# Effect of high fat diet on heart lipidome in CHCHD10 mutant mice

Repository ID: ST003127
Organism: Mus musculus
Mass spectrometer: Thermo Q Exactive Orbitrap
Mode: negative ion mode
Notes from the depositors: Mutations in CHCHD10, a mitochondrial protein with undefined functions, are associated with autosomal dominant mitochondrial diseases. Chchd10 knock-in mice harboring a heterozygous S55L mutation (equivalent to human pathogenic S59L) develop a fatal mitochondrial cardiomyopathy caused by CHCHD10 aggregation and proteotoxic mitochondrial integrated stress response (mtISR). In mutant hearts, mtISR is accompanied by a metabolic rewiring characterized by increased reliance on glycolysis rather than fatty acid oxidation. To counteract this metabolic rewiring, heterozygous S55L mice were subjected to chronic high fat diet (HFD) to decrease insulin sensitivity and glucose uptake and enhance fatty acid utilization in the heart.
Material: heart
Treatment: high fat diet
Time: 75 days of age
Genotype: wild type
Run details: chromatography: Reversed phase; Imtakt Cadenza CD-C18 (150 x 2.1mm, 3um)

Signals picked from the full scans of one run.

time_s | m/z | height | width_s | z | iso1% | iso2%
1383 | 1551.915 | 6.0e4 | 12 | 1 | 43 | -
1383 | 1166.993 | 5.1e4 | 32 | - | - | -
1383 | 751.004 | 4.9e4 | 5 | - | - | -
1383 | 1478.763 | 4.9e4 | 6 | - | - | -
1385 | 794.622 | 4.7e5 | 15 | 1 | 53 | 16
1385 | 1484.000 | 4.3e5 | 9 | 1 | 97 | -
1385 | 738.502 | 1.5e5 | 8 | 2 | 82 | -
1385 | 793.616 | 6.7e4 | 5 | - | - | -
1385 | 1490.943 | 5.5e4 | 7 | - | - | -
1386 | 1242.907 | 7.5e4 | 9 | 1 | 88 | 46
1386 | 299.259 | 6.0e4 | 64 | - | - | -
1387 | 1466.005 | 5.2e5 | 9 | 1 | 96 | -
1387 | 1439.998 | 2.6e5 | 12 | 1 | 104 | -
1387 | 722.667 | 2.0e5 | 9 | 1 | 48 | -
1387 | 1433.986 | 1.2e5 | 20 | - | - | -
1387 | 1413.984 | 6.7e4 | 12 | 1 | 94 | -
1387 | 1510.015 | 5.5e4 | 12 | 1 | 86 | -
1388 | 1459.999 | 2.6e5 | 19 | - | - | -
1388 | 1100.827 | 2.2e5 | 11 | 1 | 56 | 29
1388 | 1492.031 | 1.6e5 | 13 | 1 | 83 | -
1388 | 1555.043 | 1.0e5 | 11 | 1 | 65 | -
1388 | 680.656 | 6.9e4 | 7 | 1 | 51 | -
1388 | 1537.970 | 5.7e4 | 38 | - | - | -
1389 | 843.854 | 1.5e5 | 9 | 1 | 58 | 17
1389 | 1409.986 | 1.2e5 | 13 | 1 | 91 | -
1390 | 1375.961 | 6.7e4 | 12 | 1 | 96 | -
1390 | 847.662 | 6.0e4 | 8 | 1 | 74 | -
1392 | 1461.005 | 1.7e5 | 17 | - | - | -
1393 | 1453.819 | 6.8e4 | 13 | - | - | -
1394 | 1486.015 | 3.9e5 | 11 | 1 | 90 | 49
1394 | 1436.002 | 2.7e5 | 12 | 1 | 71 | -
1394 | 1076.828 | 8.5e4 | 11 | 1 | 66 | -
1394 | 1411.999 | 6.5e4 | 17 | - | - | -
1394 | 915.912 | 5.9e4 | 7 | 1 | 79 | -
1394 | 632.938 | 5.4e4 | 26 | - | - | -
1394 | 497.168 | 4.7e4 | 56 | - | - | -
1395 | 768.710 | 9.0e4 | 9 | 1 | 52 | -
1396 | 1226.911 | 1.6e5 | 8 | 1 | 72 | 35
1398 | 1442.013 | 1.9e5 | 12 | 1 | 81 | 50
1398 | 1469.031 | 1.9e5 | 11 | 1 | 44 | -
1398 | 1462.015 | 1.7e5 | 24 | 1 | 72 | -
1398 | 1532.050 | 1.2e5 | 21 | 1 | 60 | -
1398 | 1512.031 | 9.0e4 | 11 | 1 | 83 | 77
1398 | 1494.046 | 8.1e4 | 12 | - | - | -
1398 | 724.683 | 6.2e4 | 11 | - | - | -
1398 | 1539.990 | 5.2e4 | 17 | - | - | -
1399 | 633.886 | 8.8e4 | 43 | - | - | -
1399 | 1415.997 | 6.8e4 | 12 | 1 | 94 | -
1399 | 636.880 | 6.7e4 | 42 | - | - | -
1399 | 1114.843 | 5.8e4 | 11 | 1 | 68 | -
1400 | 265.148 | 1.4e5 | 68 | - | - | -
1400 | 632.887 | 7.3e4 | 45 | - | - | -
1400 | 881.478 | 7.0e4 | 8 | 1 | 47 | -
1400 | 601.896 | 5.0e4 | 44 | - | - | -
1401 | 635.883 | 7.2e4 | 44 | - | - | -
1401 | 1495.047 | 5.4e4 | 10 | 1 | 37 | -
1402 | 1438.016 | 1.7e5 | 15 | 1 | 83 | -
1402 | 377.273 | 6.4e4 | 162 | 1 | 31 | -
1402 | 1538.986 | 5.9e4 | 27 | - | - | -
1404 | 885.902 | 1.0e5 | 10 | 1 | 64 | 26
1404 | 1536.967 | 5.2e4 | 40 | - | - | -
1405 | 1509.060 | 1.9e5 | 20 | 1 | 48 | -
1405 | 1128.860 | 6.6e4 | 12 | 1 | 75 | 32
1410 | 1418.014 | 7.8e4 | 10 | 1 | 77 | 39
1410 | 600.897 | 6.0e4 | 41 | - | - | -
1413 | 796.742 | 6.0e4 | 11 | 1 | 60 | -
1413 | 752.715 | 4.7e4 | 10 | 1 | 76 | -
1416 | 862.686 | 2.2e5 | 11 | 1 | 65 | 20
1416 | 874.789 | 8.7e4 | 11 | 1 | 51 | -
1416 | 850.561 | 7.5e4 | 8 | 1 | 53 | -
1416 | 1434.040 | 7.4e4 | 10 | 1 | 31 | -
1416 | 832.610 | 7.3e4 | 8 | 1 | 47 | -
1416 | 878.593 | 7.1e4 | 48 | - | - | -
1416 | 848.774 | 6.9e4 | 10 | 1 | 58 | -
1416 | 750.546 | 4.9e4 | 10 | - | - | -
1417 | 804.578 | 5.1e4 | 40 | - | - | -
1418 | 1460.059 | 7.6e4 | 11 | - | - | -
1418 | 927.950 | 7.4e4 | 10 | 1 | 66 | -
1419 | 297.153 | 3.1e5 | 159 | 1 | 17 | 9
1419 | 885.552 | 1.2e5 | 8 | 1 | 50 | -
1419 | 831.662 | 5.4e4 | 10 | - | - | -
1419 | 327.181 | 4.9e4 | 87 | - | - | -
1420 | 326.188 | 1.8e5 | 97 | - | - | -
1422 | 248.922 | 4.7e4 | 49 | - | - | -
1425 | 424.178 | 5.7e4 | 25 | - | - | -
1426 | 410.163 | 7.6e4 | 28 | 1 | 25 | -
1428 | 746.515 | 9.8e4 | 5 | 1 | 59 | -
1428 | 396.147 | 8.8e4 | 25 | - | - | -
1428 | 494.107 | 7.0e4 | 23 | - | - | -
1430 | 969.997 | 5.1e4 | 10 | 1 | 71 | 20
1432 | 876.805 | 7.0e4 | 13 | 1 | 62 | -
1434 | 734.049 | 6.5e4 | 116 | - | - | -
1434 | 902.821 | 6.4e4 | 10 | 1 | 60 | -
1435 | 725.495 | 4.9e4 | 8 | 2 | 82 | -
1436 | 724.487 | 4.8e4 | 10 | 2 | 68 | -
1437 | 792.554 | 5.6e4 | 50 | - | - | -
1438 | 766.541 | 1.4e5 | 16 | 1 | 52 | -
1438 | 774.546 | 8.9e4 | 14 | - | - | -
1448 | 930.852 | 5.1e4 | 11 | 1 | 62 | 25
1448 | 1487.171 | 4.8e4 | 10 | 1 | 43 | -
1450 | 904.836 | 5.3e4 | 13 | 1 | 64 | -
1452 | 724.487 | 5.6e4 | 11 | 2 | 87 | -
1453 | 735.045 | 1.3e5 | 82 | 1 | 54 | -
1453 | 254.065 | 1.2e5 | 207 | 1 | 12 | -
1453 | 706.941 | 5.1e4 | 12 | 1 | 61 | 34
1454 | 790.541 | 1.8e5 | 22 | 1 | 53 | -
1464 | 396.147 | 6.5e4 | 11 | 1 | 19 | -
1464 | 410.163 | 6.2e4 | 8 | 1 | 25 | -
1465 | 492.110 | 7.0e4 | 13 | 1 | 27 | 109
1471 | 271.055 | 2.0e5 | 13 | 1 | 9 | -
1471 | 361.164 | 6.3e4 | 34 | - | - | -
1471 | 451.293 | 4.9e4 | 133 | - | - | -
1472 | 733.051 | 5.6e4 | 102 | - | - | -
1474 | 378.154 | 6.5e4 | 19 | - | - | -
1476 | 850.562 | 5.7e4 | 13 | - | - | -
1477 | 1465.972 | 3.2e5 | 312 | - | - | -
1482 | 855.597 | 6.8e4 | 12 | 1 | 29 | -
1484 | 297.870 | 5.3e4 | 149 | - | - | -
1490 | 257.820 | 8.8e4 | 104 | - | - | -
1491 | 255.823 | 8.2e4 | 113 | - | - | -
1495 | 219.846 | 6.0e4 | 102 | - | - | -
1500 | 1466.975 | 1.0e5 | 269 | - | - | -
1505 | 885.552 | 9.1e4 | 7 | 1 | 53 | -
1505 | 826.563 | 5.0e4 | 8 | - | - | -
1505 | 762.510 | 4.9e4 | 8 | - | - | -
1523 | 396.147 | 1.6e5 | 138 | - | - | -
1523 | 299.867 | 4.8e4 | 175 | - | - | -
1524 | 410.163 | 1.5e5 | 140 | - | - | -
1524 | 382.132 | 5.1e4 | 140 | - | - | -
1526 | 496.103 | 1.1e5 | 125 | - | - | -
1526 | 424.179 | 1.0e5 | 140 | - | - | -
1527 | 492.110 | 1.9e5 | 140 | 1 | 26 | -
1531 | 494.107 | 2.3e5 | 140 | 1 | 27 | -
1553 | 1258.128 | 8.2e4 | 9 | 1 | 115 | 56
1594 | 632.888 | 5.5e4 | 144 | - | - | -
1598 | 634.883 | 1.2e5 | 148 | - | - | -
1598 | 393.173 | 8.7e4 | 144 | - | - | -
1619 | 407.188 | 6.4e4 | 143 | 1 | 28 | -
1623 | 635.884 | 5.5e4 | 144 | - | - | -
1624 | 633.887 | 6.4e4 | 141 | - | - | -
1625 | 379.157 | 8.8e4 | 145 | - | - | -
1639 | 231.932 | 1.7e5 | 13 | - | - | -
1639 | 269.044 | 5.6e4 | 139 | - | - | -
1642 | 299.920 | 5.3e4 | 15 | - | - | -
1643 | 367.907 | 7.7e4 | 16 | - | - | -
1643 | 595.861 | 7.5e4 | 6 | - | - | -
1643 | 554.892 | 7.0e4 | 5 | - | - | -
1643 | 435.895 | 6.9e4 | 14 | - | - | -
1643 | 622.880 | 6.7e4 | 5 | - | - | -
1643 | 663.849 | 6.5e4 | 6 | - | - | -
1643 | 458.028 | 6.5e4 | 9 | - | - | -
1643 | 690.867 | 6.3e4 | 5 | - | - | -
1643 | 527.873 | 5.9e4 | 6 | - | - | -
1643 | 390.041 | 5.7e4 | 9 | - | - | -
1643 | 758.855 | 5.7e4 | 6 | - | - | -
1643 | 731.837 | 5.4e4 | 9 | - | - | -
1643 | 322.053 | 4.8e4 | 132 | - | - | -
1644 | 605.891 | 3.0e5 | 7 | 1 | 9 | -
1644 | 537.903 | 2.9e5 | 10 | 1 | 8 | -
1644 | 673.878 | 2.4e5 | 7 | - | - | -
1644 | 741.866 | 2.0e5 | 7 | - | - | -
1644 | 469.914 | 1.9e5 | 11 | - | - | -
1644 | 333.939 | 1.6e5 | 12 | - | - | -
1644 | 401.926 | 1.5e5 | 10 | - | - | -
1644 | 809.852 | 1.5e5 | 7 | - | - | -
1644 | 578.871 | 1.5e5 | 9 | - | - | -
1644 | 510.883 | 1.3e5 | 9 | - | - | -
1644 | 646.859 | 1.3e5 | 10 | - | - | -
1644 | 877.840 | 1.2e5 | 6 | - | - | -
1644 | 782.834 | 1.0e5 | 10 | - | - | -
1644 | 442.895 | 8.5e4 | 10 | - | - | -
1644 | 945.827 | 8.3e4 | 7 | - | - | -
1644 | 526.016 | 8.2e4 | 6 | 1 | 20 | -
1644 | 850.822 | 7.9e4 | 10 | - | - | -
1644 | 503.883 | 7.5e4 | 10 | - | - | -
1644 | 265.951 | 6.9e4 | 14 | - | - | -
1644 | 594.003 | 6.9e4 | 9 | 1 | 20 | -
1644 | 661.991 | 6.4e4 | 9 | - | - | -
1644 | 306.920 | 6.1e4 | 12 | - | - | -
1644 | 729.979 | 6.0e4 | 6 | - | - | -
1644 | 374.907 | 6.0e4 | 10 | - | - | -
1644 | 571.870 | 5.6e4 | 9 | - | - | -
1644 | 387.116 | 5.6e4 | 16 | - | - | -
1644 | 648.856 | 5.0e4 | 7 | - | - | -
1644 | 238.932 | 5.0e4 | 12 | - | - | -
1644 | 797.967 | 4.8e4 | 7 | - | - | -
1644 | 580.867 | 4.7e4 | 9 | - | - | -
1645 | 792.863 | 4.9e5 | 6 | 1 | 16 | 7
1645 | 860.850 | 3.0e5 | 6 | 1 | 15 | 7
1645 | 235.927 | 2.4e5 | 7 | 1 | 15 | -
1645 | 928.838 | 2.1e5 | 6 | 1 | 17 | -
1645 | 249.979 | 2.0e5 | 10 | 1 | 9 | -
1645 | 439.889 | 1.3e5 | 7 | - | - | -
1645 | 996.826 | 1.3e5 | 6 | - | - | -
1645 | 643.852 | 1.2e5 | 5 | - | - | -
1645 | 714.845 | 1.1e5 | 9 | - | - | -
1645 | 507.877 | 1.1e5 | 7 | - | - | -
1645 | 371.902 | 9.0e4 | 6 | - | - | -
1645 | 711.840 | 8.7e4 | 5 | - | - | -
1645 | 575.865 | 8.3e4 | 7 | - | - | -
